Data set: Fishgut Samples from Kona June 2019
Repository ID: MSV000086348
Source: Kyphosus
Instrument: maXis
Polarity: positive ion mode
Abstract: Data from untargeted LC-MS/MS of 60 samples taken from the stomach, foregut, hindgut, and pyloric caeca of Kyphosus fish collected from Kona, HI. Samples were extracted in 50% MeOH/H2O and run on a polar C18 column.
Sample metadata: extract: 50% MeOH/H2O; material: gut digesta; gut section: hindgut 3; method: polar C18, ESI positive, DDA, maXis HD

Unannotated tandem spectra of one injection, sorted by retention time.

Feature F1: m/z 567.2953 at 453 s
MZ = np.array([421.2461, 422.2456, 479.2416, 483.2433, 494.2663, 509.2605, 523.2361, 537.2512, 538.2542, 539.2589, 549.2483, 551.2747, 552.2725, 565.2435, 567.2979])
int = np.array([3, 6, 10, 3, 6, 5, 4, 49, 13, 5, 4, 5, 10, 8, 100])

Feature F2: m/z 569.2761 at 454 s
MZ = np.array([191.0616, 421.2408, 451.2429, 465.2294, 479.2473, 480.2484, 494.2677, 509.2534, 537.2517, 538.2487, 549.2526, 551.2585, 552.2686, 553.2839, 567.2969, 569.2809])
int = np.array([3, 13, 3, 3, 8, 8, 5, 7, 38, 9, 4, 3, 8, 3, 100, 13])

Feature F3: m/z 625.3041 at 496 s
MZ = np.array([393.9707, 477.9918, 540.0073, 541.0073, 552.2724, 565.2803, 622.0289, 623.0322, 625.3040])
int = np.array([4, 7, 11, 4, 3, 4, 100, 24, 13])

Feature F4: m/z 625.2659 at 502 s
MZ = np.array([393.9716, 455.9893, 477.9864, 521.2535, 538.2562, 539.2568, 540.0058, 558.0139, 565.2471, 566.2495, 581.2800, 622.0280, 623.0322, 625.2644])
int = np.array([4, 4, 5, 4, 9, 4, 14, 5, 6, 4, 4, 100, 30, 16])

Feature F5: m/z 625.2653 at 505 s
MZ = np.array([331.9543, 393.9703, 455.9873, 475.9920, 477.9887, 538.2564, 539.2579, 540.0079, 558.0161, 565.2484, 622.0286, 623.0299, 625.2635])
int = np.array([3, 4, 3, 4, 6, 9, 4, 13, 5, 4, 100, 24, 18])

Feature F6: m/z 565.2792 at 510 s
MZ = np.array([507.2400, 509.2414, 533.2599, 535.2413, 550.2576, 565.2816])
int = np.array([8, 2, 4, 4, 4, 100])

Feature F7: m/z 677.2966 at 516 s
MZ = np.array([184.0739, 337.0251, 351.2231, 393.0845, 394.0907, 469.1183, 525.1797, 526.1860, 581.2438, 582.2462, 583.2560, 637.3043, 638.3079, 675.4723])
int = np.array([4, 13, 4, 22, 4, 6, 24, 7, 100, 30, 5, 52, 23, 6])

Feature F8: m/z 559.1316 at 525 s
MZ = np.array([223.0585, 357.0652, 559.1323])
int = np.array([5, 6, 100])

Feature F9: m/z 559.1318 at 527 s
MZ = np.array([123.1169, 184.8905, 299.0580, 301.0574, 356.0735, 357.0721, 559.1328])
int = np.array([3, 4, 3, 3, 3, 3, 100])

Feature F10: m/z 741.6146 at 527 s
MZ = np.array([116.0681, 135.1197, 184.0728, 380.3167, 381.3205, 398.3311, 439.3942, 440.3971, 741.6116])
int = np.array([3, 3, 20, 41, 11, 3, 8, 5, 100])

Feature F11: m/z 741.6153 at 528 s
MZ = np.array([116.0717, 184.0733, 265.2560, 380.3170, 381.3186, 439.3893, 739.4352, 741.6141])
int = np.array([7, 11, 3, 45, 16, 12, 3, 100])

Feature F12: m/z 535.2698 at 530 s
MZ = np.array([184.8909, 282.2778, 285.0120, 355.0668, 447.2150, 461.2307, 462.2454, 463.2892, 476.2604, 477.2600, 492.2617, 506.2300, 507.2715, 508.2686, 509.2945, 510.2878, 515.2472, 535.2711])
int = np.array([1, 1, 1, 1, 1, 1, 1, 2, 4, 2, 1, 1, 4, 1, 2, 1, 1, 100])

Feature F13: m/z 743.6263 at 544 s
MZ = np.array([116.0704, 184.0731, 265.2542, 284.8182, 380.3155, 381.3162, 398.3277, 439.3883, 741.6149, 743.6284])
int = np.array([6, 28, 5, 6, 59, 10, 8, 10, 20, 100])

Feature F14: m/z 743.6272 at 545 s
MZ = np.array([116.0725, 184.0741, 218.9208, 265.2513, 380.3151, 381.3218, 439.3868, 741.6110, 743.6291])
int = np.array([10, 32, 5, 6, 62, 13, 9, 18, 100])

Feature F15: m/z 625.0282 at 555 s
MZ = np.array([142.9396, 475.9937, 477.9899, 540.0063, 558.0184, 622.0292, 623.0336])
int = np.array([5, 3, 5, 12, 4, 100, 17])

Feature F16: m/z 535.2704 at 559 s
MZ = np.array([184.8911, 445.2397, 446.2478, 447.2168, 460.2618, 461.2659, 462.2741, 463.2904, 476.2585, 507.2808, 508.2805, 509.2940, 518.2289, 519.2301, 520.2452, 532.2468, 533.2548, 535.2712])
int = np.array([4, 5, 2, 5, 13, 8, 2, 5, 5, 6, 3, 3, 6, 3, 3, 5, 59, 100])

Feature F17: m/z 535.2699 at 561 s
MZ = np.array([435.2428, 445.2421, 446.2464, 447.2168, 460.2656, 461.2687, 463.2892, 476.2594, 506.2402, 507.2854, 508.2790, 509.2920, 517.2164, 518.2341, 519.2397, 532.2463, 533.2553, 535.2711])
int = np.array([2, 5, 2, 2, 12, 4, 2, 3, 2, 3, 3, 3, 2, 6, 3, 7, 43, 100])

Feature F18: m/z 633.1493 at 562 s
MZ = np.array([184.8887, 242.8445, 356.0675, 494.5025, 631.4569, 633.1518])
int = np.array([3, 2, 2, 3, 4, 100])

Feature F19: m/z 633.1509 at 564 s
MZ = np.array([184.8884, 223.0640, 224.0607, 225.0641, 281.0559, 285.0094, 287.0113, 299.0590, 300.0652, 301.0617, 355.0699, 356.0756, 357.0678, 358.0660, 361.0219, 371.1028, 631.4581, 633.1501])
int = np.array([2, 3, 1, 1, 1, 2, 2, 2, 1, 2, 3, 1, 4, 2, 2, 2, 2, 100])

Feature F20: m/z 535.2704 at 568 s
MZ = np.array([80.9478, 184.8900, 195.1043, 393.2075, 437.2715, 460.2526, 461.2672, 462.2845, 463.2860, 476.2578, 507.2707, 508.2817, 509.2797, 533.2521, 533.3344, 535.2706])
int = np.array([2, 3, 2, 2, 2, 2, 2, 2, 4, 3, 5, 3, 2, 9, 2, 100])

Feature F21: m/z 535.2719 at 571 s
MZ = np.array([184.8898, 242.8479, 282.2785, 393.2032, 449.2297, 460.2545, 463.2839, 476.2591, 477.2606, 492.2451, 505.2537, 507.2779, 508.2460, 509.2873, 520.2458, 532.3596, 533.2505, 535.2715])
int = np.array([4, 3, 3, 3, 2, 3, 3, 2, 2, 2, 2, 4, 2, 2, 2, 3, 7, 100])

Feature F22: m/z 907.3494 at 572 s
MZ = np.array([515.2016, 516.1969, 905.7585, 907.3492])
int = np.array([1, 1, 2, 100])

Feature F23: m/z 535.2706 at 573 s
MZ = np.array([182.8951, 184.8901, 242.8443, 282.2791, 393.2032, 436.2578, 460.2677, 463.2877, 476.2609, 495.2982, 507.2799, 508.2791, 509.3028, 532.3628, 532.8568, 533.2572, 535.2698])
int = np.array([3, 3, 2, 2, 3, 2, 3, 3, 2, 4, 4, 2, 2, 4, 3, 8, 100])

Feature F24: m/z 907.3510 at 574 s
MZ = np.array([184.0744, 342.7733, 837.6700, 905.7493, 907.3487])
int = np.array([3, 2, 2, 3, 100])

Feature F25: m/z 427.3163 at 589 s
MZ = np.array([83.0845, 90.9766, 184.8890, 223.0941, 425.3587, 427.3157])
int = np.array([4, 8, 13, 6, 8, 100])

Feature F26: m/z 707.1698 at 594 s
MZ = np.array([184.0732, 184.8916, 216.9214, 342.7803, 707.1694])
int = np.array([3, 2, 4, 2, 100])

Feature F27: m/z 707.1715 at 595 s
MZ = np.array([80.9485, 90.9768, 162.0617, 184.0691, 184.8904, 200.9522, 216.9230, 226.9505, 287.0133, 299.0655, 355.0645, 356.0694, 357.0734, 373.0988, 536.2711, 707.1699])
int = np.array([2, 2, 3, 2, 2, 2, 3, 2, 2, 2, 3, 2, 3, 2, 2, 100])

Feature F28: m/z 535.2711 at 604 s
MZ = np.array([80.9477, 184.8866, 242.8509, 282.2792, 435.2593, 476.2600, 533.2486, 535.2725])
int = np.array([8, 4, 4, 4, 4, 4, 4, 100])

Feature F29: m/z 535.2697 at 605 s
MZ = np.array([82.9443, 90.9762, 184.8875, 284.8154, 476.2645, 507.2744, 520.2492, 533.2571, 535.2707])
int = np.array([4, 5, 5, 4, 7, 4, 4, 6, 100])

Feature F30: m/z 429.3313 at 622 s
MZ = np.array([90.9761, 158.9636, 165.0922, 184.8868, 189.0143, 226.9533, 427.2386, 427.2908, 429.3321])
int = np.array([8, 12, 5, 4, 3, 3, 8, 4, 100])

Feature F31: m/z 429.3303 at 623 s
MZ = np.array([80.9480, 90.9759, 158.9635, 163.1131, 165.0910, 166.0920, 184.8886, 189.0139, 191.1060, 226.9541, 315.1197, 427.2440, 427.3055, 429.3313])
int = np.array([5, 10, 14, 6, 10, 5, 6, 6, 5, 6, 5, 8, 12, 100])

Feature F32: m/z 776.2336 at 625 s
MZ = np.array([218.9188, 223.0674, 225.0443, 266.9999, 281.0523, 285.0095, 297.0858, 299.0646, 300.0627, 341.0170, 355.0697, 356.0741, 357.0685, 359.0284, 371.1034, 372.1011, 429.0886, 429.3338])
int = np.array([15, 35, 22, 16, 16, 33, 18, 49, 33, 20, 100, 54, 19, 40, 52, 20, 35, 15])

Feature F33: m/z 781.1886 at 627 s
MZ = np.array([184.0712, 206.8921, 216.9224, 224.0624, 226.9511, 285.0040, 355.0695, 356.0749, 357.0677, 360.0345, 361.0280, 700.3799, 779.4943, 781.1865])
int = np.array([4, 3, 10, 4, 4, 3, 7, 4, 6, 3, 3, 4, 3, 100])

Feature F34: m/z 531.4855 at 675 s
MZ = np.array([90.9765, 135.0022, 158.9633, 200.9528, 226.9527, 531.4860])
int = np.array([29, 5, 31, 9, 15, 100])

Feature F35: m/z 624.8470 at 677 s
MZ = np.array([90.9771, 123.0423, 158.9656, 216.9213, 218.9191, 226.9529, 352.8998, 370.2318, 384.2473, 455.9863, 477.9889, 540.0064, 622.0289, 623.0297])
int = np.array([7, 4, 12, 20, 4, 37, 4, 19, 3, 5, 9, 15, 100, 21])

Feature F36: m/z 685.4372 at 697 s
MZ = np.array([216.9229, 685.4379])
int = np.array([1, 100])

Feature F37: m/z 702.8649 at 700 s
MZ = np.array([90.9767, 158.9655, 216.9285, 226.9525, 294.9403, 362.9350, 634.4048, 635.4051])
int = np.array([5, 41, 8, 100, 6, 11, 13, 6])

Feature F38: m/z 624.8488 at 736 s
MZ = np.array([80.9489, 90.9772, 158.9650, 200.9537, 216.9243, 218.9213, 226.9518, 352.9025, 362.9261, 393.9729, 413.9776, 475.9987, 477.9891, 540.0038, 558.0122, 622.0285, 623.0272])
int = np.array([3, 11, 38, 5, 58, 22, 100, 6, 3, 4, 6, 4, 5, 14, 6, 94, 14])

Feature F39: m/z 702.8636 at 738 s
MZ = np.array([90.9772, 158.9648, 216.9249, 226.9522, 227.9557, 294.9375, 362.9266, 430.9124, 634.4075])
int = np.array([7, 24, 4, 100, 4, 5, 10, 5, 6])

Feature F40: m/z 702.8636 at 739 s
MZ = np.array([90.9769, 158.9640, 226.9517, 227.9532, 294.9395, 362.9261, 430.9119, 634.4086])
int = np.array([5, 27, 100, 5, 6, 16, 6, 3])

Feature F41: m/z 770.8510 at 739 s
MZ = np.array([90.9770, 158.9647, 226.9516, 227.9548, 294.9380, 362.9258, 430.9122])
int = np.array([4, 15, 100, 4, 6, 25, 14])
